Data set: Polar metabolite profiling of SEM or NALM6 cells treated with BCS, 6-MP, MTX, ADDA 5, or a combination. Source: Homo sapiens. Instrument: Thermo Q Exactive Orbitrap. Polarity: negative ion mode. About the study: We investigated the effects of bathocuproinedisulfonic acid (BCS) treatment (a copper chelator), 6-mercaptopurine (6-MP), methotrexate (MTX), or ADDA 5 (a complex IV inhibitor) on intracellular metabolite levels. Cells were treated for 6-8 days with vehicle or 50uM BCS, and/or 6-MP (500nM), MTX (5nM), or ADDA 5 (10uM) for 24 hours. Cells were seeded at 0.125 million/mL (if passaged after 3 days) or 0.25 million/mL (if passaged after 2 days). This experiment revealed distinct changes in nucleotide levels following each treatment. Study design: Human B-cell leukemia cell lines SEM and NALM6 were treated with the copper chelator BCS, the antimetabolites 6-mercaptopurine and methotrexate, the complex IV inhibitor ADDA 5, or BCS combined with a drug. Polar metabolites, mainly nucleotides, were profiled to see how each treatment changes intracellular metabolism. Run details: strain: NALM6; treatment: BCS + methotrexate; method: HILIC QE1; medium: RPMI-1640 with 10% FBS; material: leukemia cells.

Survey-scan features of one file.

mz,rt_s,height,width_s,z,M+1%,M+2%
177.031,571,5.7e5,24,-,-,-
364.992,571,5.7e5,10,-,-,-
458.041,571,5.6e5,3,-,-,-
369.988,571,5.6e5,3,-,-,-
341.073,571,5.3e5,3,-,-,-
168.984,571,5.3e5,26,-,-,-
293.176,571,5.2e5,4,-,-,-
261.110,571,5.1e5,3,-,-,-
123.009,571,5.1e5,29,-,-,-
174.947,571,5.0e5,18,-,-,-
438.983,571,4.9e5,3,-,-,-
492.943,571,4.9e5,3,-,-,-
411.049,571,4.8e5,3,-,-,-
277.018,571,4.8e5,5,-,-,-
276.988,571,4.7e5,5,-,-,-
322.981,571,4.6e5,3,-,-,-
467.045,571,4.3e5,3,-,-,-
121.041,571,4.3e5,13,-,-,-
110.991,571,4.3e5,15,-,-,-
174.017,575,1.4e6,8,-,-,-
180.028,575,5.1e5,8,-,-,-
283.265,576,4.8e5,6,-,-,-
134.018,578,7.1e5,5,-,-,-
377.018,580,6.4e6,4,-,-,-
349.023,583,6.4e6,5,1,11,-
395.028,583,4.9e6,7,1,11,3
306.986,583,4.4e6,3,-,-,-
362.006,583,4.1e6,4,-,-,-
392.017,583,3.9e6,6,-,-,-
273.073,583,3.5e6,3,1,13,-
275.022,583,3.2e6,4,1,10,-
333.028,583,3.1e6,4,1,10,-
257.982,583,2.8e6,3,-,-,-
318.016,583,2.8e6,4,-,-,-
245.972,583,2.3e6,3,-,-,-
345.058,583,2.3e6,3,-,-,-
376.021,583,2.2e6,6,-,-,-
351.038,583,1.8e6,5,1,13,-
348.026,583,1.6e6,5,-,-,-
243.063,583,1.6e6,4,1,10,-
